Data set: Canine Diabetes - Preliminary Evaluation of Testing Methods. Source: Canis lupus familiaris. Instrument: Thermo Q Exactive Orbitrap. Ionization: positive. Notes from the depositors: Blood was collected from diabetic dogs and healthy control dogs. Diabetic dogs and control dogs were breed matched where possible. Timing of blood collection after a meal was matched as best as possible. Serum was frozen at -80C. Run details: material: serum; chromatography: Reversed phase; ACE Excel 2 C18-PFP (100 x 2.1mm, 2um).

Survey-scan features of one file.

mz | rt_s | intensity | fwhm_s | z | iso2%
86.0713 | 56 | 4.4e5 | 3 | - | -
198.0180 | 56 | 4.1e5 | 3 | - | -
152.0220 | 56 | 3.4e5 | 4 | - | -
130.0080 | 56 | 2.5e5 | 20 | - | -
136.5074 | 56 | 2.5e5 | 4 | - | -
140.0288 | 56 | 2.3e5 | 5 | - | -
134.5212 | 56 | 2.1e5 | 3 | - | -
231.1445 | 56 | 2.1e5 | 6 | - | -
164.0373 | 56 | 2.1e5 | 3 | - | -
71.0240 | 56 | 2.0e5 | 3 | - | -
90.0913 | 56 | 2.0e5 | 2 | - | -
243.0029 | 56 | 1.9e5 | 3 | - | -
110.0085 | 56 | 1.6e5 | 16 | - | -
125.9607 | 56 | 1.4e5 | 4 | - | -
127.0864 | 56 | 1.0e5 | 3 | - | -
139.0622 | 57 | 2.1e5 | 3 | - | -
184.0597 | 57 | 1.5e5 | 5 | - | -
106.0496 | 57 | 1.3e5 | 5 | - | -
274.0913 | 57 | 1.1e5 | 5 | - | -
210.0603 | 57 | 4.0e5 | 2 | - | -
146.0808 | 57 | 3.8e5 | 5 | - | -
166.0259 | 57 | 3.4e5 | 2 | - | -
123.5942 | 57 | 3.0e5 | 3 | - | -
97.0760 | 57 | 2.4e5 | 4 | - | -
115.0501 | 57 | 1.1e5 | 13 | - | -
82.5371 | 57 | 9.6e4 | 18 | - | -
155.1065 | 57 | 7.7e4 | 12 | - | -
121.0504 | 57 | 7.6e4 | 12 | - | -
184.0940 | 58 | 7.5e5 | 3 | - | -
157.0607 | 58 | 7.0e5 | 2 | - | -
184.9851 | 58 | 5.6e5 | 27 | 1 | 37
158.0026 | 58 | 3.7e5 | 20 | - | -
120.0235 | 58 | 3.2e5 | 23 | - | -
168.0322 | 58 | 2.6e5 | 3 | - | -
176.9715 | 58 | 1.9e5 | 12 | - | -
200.9953 | 58 | 1.8e5 | 16 | - | -
108.5364 | 58 | 1.8e5 | 7 | - | -
132.0033 | 58 | 1.7e5 | 21 | - | -
111.0393 | 58 | 1.6e5 | 17 | - | -
177.9795 | 58 | 1.5e5 | 14 | - | -
141.0908 | 58 | 1.4e5 | 100 | - | -
129.1021 | 58 | 1.3e5 | 3 | - | -
183.9882 | 58 | 1.2e5 | 13 | - | -
97.0077 | 58 | 1.0e5 | 19 | - | -
126.0219 | 58 | 1.0e5 | 3 | - | -
114.9711 | 58 | 8.3e4 | 13 | - | -
102.0130 | 58 | 7.7e4 | 13 | - | -
140.9957 | 58 | 7.6e4 | 9 | - | -
176.0915 | 58 | 7.5e4 | 8 | - | -
132.0654 | 59 | 6.0e5 | 4 | - | -
201.0613 | 59 | 4.0e5 | 3 | - | -
197.0894 | 59 | 3.5e5 | 4 | - | -
112.0756 | 59 | 3.1e5 | 3 | - | -
100.0328 | 59 | 3.0e5 | 11 | - | -
118.5257 | 59 | 2.8e5 | 5 | - | -
104.0341 | 59 | 2.5e5 | 4 | - | -
82.0263 | 59 | 2.0e5 | 20 | - | -
70.0650 | 59 | 1.4e5 | 5 | - | -
180.9895 | 59 | 1.4e5 | 81 | - | -
72.0808 | 59 | 1.3e5 | 3 | - | -
88.5248 | 59 | 1.1e5 | 9 | - | -
153.0211 | 59 | 1.1e5 | 4 | - | -
145.9539 | 59 | 1.0e5 | 13 | - | -
163.9646 | 59 | 9.7e4 | 9 | - | -
187.9866 | 59 | 9.0e4 | 9 | - | -
110.0180 | 59 | 8.8e4 | 4 | - | -
109.5204 | 60 | 5.6e5 | 5 | - | -
190.0818 | 60 | 3.2e5 | 3 | - | -
143.0311 | 60 | 2.5e5 | 5 | - | -
205.0015 | 60 | 2.3e5 | 5 | - | -
282.1177 | 60 | 2.1e5 | 3 | - | -
178.5813 | 60 | 1.8e5 | 3 | - | -
220.9740 | 60 | 1.6e5 | 4 | - | -
173.0554 | 60 | 1.3e5 | 3 | - | -
97.9912 | 60 | 1.3e5 | 16 | - | -
121.0282 | 60 | 1.2e5 | 6 | - | -
223.9878 | 60 | 1.2e5 | 16 | - | -
101.5276 | 60 | 9.8e4 | 13 | - | -
100.5151 | 60 | 9.4e4 | 5 | - | -
185.0302 | 61 | 3.7e5 | 3 | - | -
156.0414 | 61 | 2.9e5 | 10 | - | -
135.9451 | 61 | 2.8e5 | 21 | - | -
186.9559 | 61 | 2.1e5 | 21 | - | -
139.0752 | 61 | 1.1e5 | 13 | - | -
157.0857 | 61 | 9.1e4 | 13 | - | -
239.1230 | 61 | 9.8e5 | 3 | - | -
158.9611 | 61 | 8.0e5 | 23 | - | -
139.9820 | 61 | 5.9e5 | 22 | - | -
113.0709 | 61 | 4.2e5 | 4 | - | -
150.0139 | 61 | 3.3e5 | 21 | - | -
134.0810 | 61 | 3.0e5 | 5 | - | -
116.9661 | 61 | 2.7e5 | 20 | - | -
165.1230 | 61 | 2.5e5 | 3 | - | -
212.1025 | 61 | 2.2e5 | 3 | - | -
92.5222 | 61 | 2.0e5 | 22 | - | -
259.0048 | 61 | 1.9e5 | 4 | - | -
153.9556 | 61 | 1.2e5 | 13 | - | -
90.9766 | 61 | 1.1e5 | 13 | - | -
163.9400 | 61 | 1.0e5 | 16 | - | -
187.9638 | 61 | 7.9e4 | 9 | - | -
131.0450 | 61 | 7.9e4 | 12 | - | -
167.9767 | 61 | 7.6e4 | 9 | - | -
109.0317 | 62 | 9.1e5 | 4 | - | -
102.0338 | 62 | 6.2e5 | 18 | - | -
166.0836 | 62 | 5.7e5 | 3 | - | -
142.9619 | 62 | 1.2e5 | 7 | - | -
257.1601 | 62 | 1.1e5 | 3 | - | -
160.9721 | 62 | 9.7e4 | 9 | - | -
102.5182 | 62 | 8.7e4 | 5 | - | -
104.0454 | 62 | 7.9e4 | 12 | - | -
166.9860 | 62 | 7.9e4 | 12 | - | -
122.0190 | 63 | 4.0e5 | 22 | - | -
229.1289 | 63 | 3.5e5 | 3 | - | -
225.1229 | 63 | 3.2e5 | 2 | - | -
115.0753 | 63 | 3.1e5 | 88 | - | -
131.0137 | 63 | 2.7e5 | 3 | - | -
89.0345 | 63 | 2.6e5 | 252 | - | -
228.0973 | 63 | 1.9e5 | 3 | - | -
187.0710 | 63 | 1.1e5 | 4 | - | -
131.9741 | 63 | 1.1e5 | 13 | - | -
124.0365 | 63 | 8.0e4 | 8 | - | -
146.0445 | 64 | 9.5e5 | 3 | - | -
91.0275 | 64 | 5.1e5 | 24 | - | -
128.0190 | 64 | 3.8e5 | 22 | - | -
128.0341 | 64 | 3.7e5 | 4 | - | -
189.1230 | 64 | 3.2e5 | 3 | - | -
116.5101 | 64 | 3.1e5 | 3 | - | -
157.0105 | 64 | 1.9e5 | 3 | - | -
125.5154 | 64 | 1.6e5 | 3 | - | -
84.0807 | 64 | 1.4e5 | 4 | - | -
152.9972 | 64 | 1.2e5 | 11 | - | -
164.9478 | 64 | 1.2e5 | 13 | - | -
218.9819 | 64 | 1.1e5 | 3 | - | -
86.0965 | 64 | 1.1e5 | 3 | - | -
133.5258 | 64 | 9.3e4 | 3 | - | -
188.0913 | 64 | 9.1e4 | 3 | - | -
129.0258 | 64 | 8.5e5 | 3 | - | -
143.0813 | 64 | 7.4e5 | 4 | - | -
117.5180 | 64 | 5.7e5 | 3 | - | -
125.0709 | 64 | 5.0e5 | 3 | - | -
106.0499 | 64 | 3.2e5 | 3 | - | -
170.0419 | 64 | 2.4e5 | 4 | - | -
123.0258 | 64 | 2.2e5 | 3 | - | -
151.0343 | 64 | 8.8e4 | 8 | - | -
200.0970 | 65 | 5.0e5 | 3 | - | -
125.0233 | 65 | 1.7e5 | 11 | - | -
178.0530 | 65 | 1.5e5 | 4 | - | -
161.0918 | 65 | 1.3e5 | 4 | - | -
127.5259 | 65 | 1.1e5 | 3 | - | -
119.0338 | 65 | 1.0e5 | 3 | - | -
164.0915 | 65 | 9.9e4 | 3 | - | -
190.1071 | 65 | 8.6e4 | 3 | - | -
126.0662 | 66 | 8.2e5 | 4 | - | -
295.0951 | 66 | 4.5e5 | 3 | - | -
197.0529 | 66 | 4.1e5 | 3 | - | -
249.1073 | 66 | 3.8e5 | 4 | - | -
162.9971 | 66 | 1.3e5 | 18 | - | -
81.5206 | 67 | 9.1e5 | 19 | - | -
70.0126 | 67 | 9.0e5 | 23 | - | -
246.0898 | 67 | 5.0e5 | 3 | - | -
230.0954 | 67 | 3.5e5 | 4 | - | -
220.0486 | 67 | 2.3e5 | 4 | - | -
107.9505 | 67 | 1.3e5 | 14 | - | -
202.0382 | 67 | 8.8e5 | 4 | - | -
131.1175 | 67 | 6.0e5 | 3 | - | -
390.1897 | 67 | 5.6e5 | 3 | - | -
235.1648 | 67 | 5.3e5 | 3 | - | -
162.0502 | 67 | 3.9e5 | 4 | - | -
319.1167 | 67 | 3.5e5 | 3 | - | -
73.0778 | 67 | 3.3e5 | 3 | - | -
218.0102 | 67 | 3.2e5 | 4 | - | -
127.0753 | 67 | 2.2e5 | 75 | - | -
180.0685 | 67 | 2.0e5 | 5 | - | -
75.0313 | 67 | 7.9e4 | 3 | - | -
109.5207 | 68 | 6.0e5 | 3 | - | -
100.0753 | 68 | 3.8e5 | 3 | - | -
205.0016 | 69 | 3.9e5 | 3 | - | -
143.0316 | 69 | 2.6e5 | 2 | - | -
100.5151 | 69 | 2.0e5 | 3 | - | -
106.9918 | 69 | 1.6e5 | 22 | - | -
93.0153 | 69 | 9.5e4 | 12 | - | -
126.9981 | 70 | 2.2e5 | 15 | - | -
99.0032 | 70 | 2.0e5 | 22 | - | -
134.9867 | 70 | 1.7e5 | 22 | - | -
105.0033 | 70 | 1.6e5 | 20 | - | -
148.0181 | 70 | 1.6e5 | 3 | - | -
125.0025 | 70 | 1.6e5 | 21 | - | -
97.5337 | 70 | 1.0e5 | 13 | - | -
81.0142 | 70 | 1.0e5 | 16 | - | -
173.1646 | 70 | 8.8e4 | 3 | - | -
129.1020 | 70 | 1.0e6 | 3 | - | -
128.0817 | 70 | 9.0e5 | 3 | - | -
126.0523 | 70 | 8.7e5 | 3 | - | -
136.9531 | 70 | 7.1e5 | 24 | - | -
153.0656 | 70 | 6.2e5 | 3 | - | -
120.9806 | 70 | 5.5e5 | 25 | - | -
220.0923 | 70 | 3.3e5 | 3 | - | -
164.9478 | 70 | 1.3e5 | 7 | - | -
177.9795 | 70 | 1.0e5 | 7 | - | -
166.9862 | 70 | 8.1e4 | 6 | - | -
